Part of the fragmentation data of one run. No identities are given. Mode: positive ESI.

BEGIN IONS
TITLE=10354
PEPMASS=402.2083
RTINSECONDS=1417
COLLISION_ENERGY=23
217.1823 676
236.1596 999
302.9639 762
327.2017 755
END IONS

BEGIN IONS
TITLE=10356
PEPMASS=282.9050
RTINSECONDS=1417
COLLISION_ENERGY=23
74.0157 832
151.9566 999
237.9398 902
255.3055 812
END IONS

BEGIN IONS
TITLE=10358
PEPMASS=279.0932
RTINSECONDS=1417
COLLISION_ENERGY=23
51.9055 88
64.9152 74
94.8560 87
117.8389 77
204.0262 97
228.9682 111
265.2482 96
279.0932 999
END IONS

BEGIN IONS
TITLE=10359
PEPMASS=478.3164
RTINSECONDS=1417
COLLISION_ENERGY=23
64.9562 871
88.9781 979
113.8779 873
241.0374 999
376.9553 883
423.7491 827
END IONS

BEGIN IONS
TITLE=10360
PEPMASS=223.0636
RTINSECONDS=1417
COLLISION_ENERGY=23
65.9325 155
176.8387 174
195.9324 183
221.0063 173
223.0638 999
END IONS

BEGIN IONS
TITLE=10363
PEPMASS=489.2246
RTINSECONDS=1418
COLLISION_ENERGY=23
56.2416 49
62.1513 51
64.1671 48
72.5394 44
96.2892 44
99.9106 57
130.6669 58
135.7660 54
143.4938 66
222.3113 50
289.2726 47
451.5911 53
489.2244 999
END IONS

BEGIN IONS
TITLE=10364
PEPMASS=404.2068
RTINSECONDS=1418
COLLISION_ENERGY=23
62.0234 751
101.9612 818
353.9429 999
371.9525 887
END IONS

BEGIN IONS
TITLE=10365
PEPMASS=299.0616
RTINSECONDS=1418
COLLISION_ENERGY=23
51.9530 489
175.9660 609
225.1277 999
END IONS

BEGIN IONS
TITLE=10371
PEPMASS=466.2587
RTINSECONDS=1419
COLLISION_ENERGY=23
100.8821 797
128.7521 844
131.2592 857
139.5596 789
146.3685 842
151.2789 906
167.7621 999
285.7024 890
294.4156 913
376.3448 786
END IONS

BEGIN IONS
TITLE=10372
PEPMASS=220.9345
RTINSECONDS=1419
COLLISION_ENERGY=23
65.0313 125
90.9767 999
117.8501 136
END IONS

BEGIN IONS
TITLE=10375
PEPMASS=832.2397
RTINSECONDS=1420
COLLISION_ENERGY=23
90.9771 85
170.1499 80
185.8959 86
185.9951 71
221.0842 108
239.0950 128
281.0516 166
299.0625 235
320.1949 75
355.0698 999
408.4351 73
415.0390 104
429.0895 105
683.5544 93
END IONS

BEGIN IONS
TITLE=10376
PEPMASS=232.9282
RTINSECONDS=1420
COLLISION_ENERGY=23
60.0159 999
76.0028 910
178.1667 960
206.0465 958
END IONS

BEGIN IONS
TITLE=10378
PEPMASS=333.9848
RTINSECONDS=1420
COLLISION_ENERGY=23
66.0162 752
66.7671 754
80.0895 783
283.9100 827
308.4036 999
END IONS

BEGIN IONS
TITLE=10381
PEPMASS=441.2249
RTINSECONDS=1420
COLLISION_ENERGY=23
56.9393 38
58.9236 38
189.1351 33
228.9689 57
257.3162 35
320.1703 40
387.2588 40
435.6687 35
441.2243 999
END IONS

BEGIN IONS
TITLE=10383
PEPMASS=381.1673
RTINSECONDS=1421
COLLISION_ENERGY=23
144.1467 56
267.1934 57
311.9640 54
327.6707 52
381.1672 999
END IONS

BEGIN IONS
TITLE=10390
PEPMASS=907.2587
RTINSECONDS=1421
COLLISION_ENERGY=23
121.8345 771
174.0892 866
246.1029 999
273.8067 915
298.7819 897
END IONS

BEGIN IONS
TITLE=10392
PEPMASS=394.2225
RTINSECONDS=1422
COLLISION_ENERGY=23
53.9843 404
66.3452 434
67.8040 469
68.8419 478
86.1995 438
105.6636 439
163.6288 485
183.3992 524
185.6983 444
202.0896 999
228.9665 761
END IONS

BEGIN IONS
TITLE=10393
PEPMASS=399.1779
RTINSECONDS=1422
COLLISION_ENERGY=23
57.0747 20
175.9958 23
290.3312 20
368.8720 21
389.1186 22
399.1777 999
END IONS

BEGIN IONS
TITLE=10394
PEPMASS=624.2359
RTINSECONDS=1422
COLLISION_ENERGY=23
100.9368 266
155.8983 244
162.1124 255
202.0895 539
228.9611 999
228.9764 406
231.0057 235
233.2577 268
243.0960 264
506.9080 239
512.9148 299
END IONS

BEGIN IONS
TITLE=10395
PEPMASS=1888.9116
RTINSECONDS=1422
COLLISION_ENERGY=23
382.1752 810
1241.6521 999
1710.9415 877
END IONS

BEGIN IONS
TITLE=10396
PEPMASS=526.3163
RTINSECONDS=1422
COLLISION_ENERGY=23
59.9030 769
67.8953 740
119.8553 825
206.1887 785
290.3068 999
291.9799 903
369.3438 946
498.8993 998
END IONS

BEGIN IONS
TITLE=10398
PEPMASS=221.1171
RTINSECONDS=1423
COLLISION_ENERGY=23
57.8980 52
58.9403 49
69.9306 43
76.9146 55
79.0499 46
90.9768 234
202.0896 79
221.1172 999
END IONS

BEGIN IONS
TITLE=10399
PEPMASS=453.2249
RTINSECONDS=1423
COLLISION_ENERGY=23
78.1138 202
106.8958 187
122.9613 177
144.8870 207
198.2424 184
277.8663 183
363.9030 186
453.2232 999
END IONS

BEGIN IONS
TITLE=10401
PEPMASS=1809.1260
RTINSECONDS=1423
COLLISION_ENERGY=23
163.6580 486
168.6665 545
179.5692 539
185.9674 468
202.0894 999
249.6512 528
387.9370 527
407.3380 554
453.0743 581
494.9177 630
546.2672 519
551.7015 541
680.1620 510
878.9625 546
1125.1045 559
1571.7717 567
END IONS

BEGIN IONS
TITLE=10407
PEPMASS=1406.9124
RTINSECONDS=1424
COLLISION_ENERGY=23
195.7669 234
202.0778 999
204.2108 234
228.9617 287
327.3816 281
459.3844 223
537.5076 216
573.1305 240
752.9769 232
837.5958 236
1166.8179 233
1332.7357 233
END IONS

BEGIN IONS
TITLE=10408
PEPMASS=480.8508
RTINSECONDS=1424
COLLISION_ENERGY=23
52.1306 166
74.5416 159
86.8857 183
88.6536 244
98.3775 166
202.0772 999
369.1513 171
END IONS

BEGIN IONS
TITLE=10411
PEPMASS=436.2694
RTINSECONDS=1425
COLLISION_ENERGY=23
65.9717 148
180.9698 174
202.0677 155
202.0777 999
203.0831 174
284.2156 168
320.0961 191
END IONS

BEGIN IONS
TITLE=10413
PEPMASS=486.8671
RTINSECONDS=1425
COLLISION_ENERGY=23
166.1225 156
177.8828 136
202.0779 999
350.7702 151
448.4363 151
END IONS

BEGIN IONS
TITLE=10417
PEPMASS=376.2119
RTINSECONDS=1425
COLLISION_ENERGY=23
54.0166 162
83.0590 152
202.0776 999
203.0821 164
228.9680 191
339.3344 193
END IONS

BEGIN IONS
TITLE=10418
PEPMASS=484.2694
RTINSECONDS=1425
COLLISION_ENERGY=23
65.0794 163
95.0849 154
202.0778 999
217.8987 158
241.1962 165
END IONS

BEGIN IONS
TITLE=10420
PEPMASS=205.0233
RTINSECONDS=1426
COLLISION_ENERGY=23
74.0690 108
88.9783 198
132.9489 103
155.8109 121
156.9378 101
193.0260 95
196.8143 98
200.0296 113
202.0778 678
203.0855 101
205.0229 999
END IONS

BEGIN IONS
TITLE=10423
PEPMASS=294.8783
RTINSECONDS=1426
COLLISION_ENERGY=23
52.6993 698
68.8263 731
86.0452 687
90.7820 662
95.4119 626
104.1848 603
129.2977 630
130.6041 659
144.4055 656
146.2913 736
154.8694 641
164.9204 999
207.6115 733
END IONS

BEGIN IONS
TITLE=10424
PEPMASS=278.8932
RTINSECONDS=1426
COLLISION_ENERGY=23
78.0454 884
80.0585 999
212.0111 801
221.7845 739
257.0880 834
END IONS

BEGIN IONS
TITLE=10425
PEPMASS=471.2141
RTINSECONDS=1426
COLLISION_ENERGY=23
50.9333 214
51.0638 198
62.9715 202
96.1283 181
126.9970 213
140.8342 220
200.0621 284
205.0931 198
228.9703 861
407.1270 219
471.2150 999
END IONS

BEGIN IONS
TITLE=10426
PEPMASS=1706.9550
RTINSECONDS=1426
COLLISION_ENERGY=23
200.7256 726
227.2005 822
302.9983 863
488.5201 766
551.4702 770
836.2721 973
898.1310 876
1003.6375 865
1009.0497 884
1041.5225 873
1062.8717 871
1205.6328 999
END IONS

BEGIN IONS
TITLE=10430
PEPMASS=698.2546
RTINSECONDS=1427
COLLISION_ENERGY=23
85.0642 596
88.9780 773
137.1546 779
221.0838 877
228.9681 717
239.0950 695
258.9825 691
291.7232 697
295.1025 999
304.8225 653
319.0441 733
414.1886 608
496.9102 646
500.6102 652
END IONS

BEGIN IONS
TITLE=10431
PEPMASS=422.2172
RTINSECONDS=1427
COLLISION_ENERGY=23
85.0033 243
88.9781 373
141.8837 212
201.1964 234
228.9690 999
325.0017 225
404.4442 230
414.2596 206
END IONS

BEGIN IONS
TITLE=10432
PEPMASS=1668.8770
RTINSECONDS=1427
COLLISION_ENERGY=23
170.2991 898
266.5190 823
290.6208 982
334.0590 999
629.8004 947
955.9011 879
1068.7030 914
END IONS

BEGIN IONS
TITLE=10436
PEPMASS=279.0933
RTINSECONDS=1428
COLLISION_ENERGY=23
51.6505 79
62.9476 114
112.6036 86
279.0934 999
END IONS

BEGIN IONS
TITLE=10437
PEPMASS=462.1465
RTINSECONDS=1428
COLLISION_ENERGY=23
57.0100 668
129.1443 713
228.9615 999
308.3545 817
END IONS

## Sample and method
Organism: Homo sapiens
Mass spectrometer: Thermo Orbitrap Exploris 240
Run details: strain: HFF-hTERT fibroblasts; material: cultured fibroblast cells; time: 72 hours post infection; treatment: HCMV infection (TB40/E-GFP); sample source: Primary human fibroblast cells (HFF)
Dataset: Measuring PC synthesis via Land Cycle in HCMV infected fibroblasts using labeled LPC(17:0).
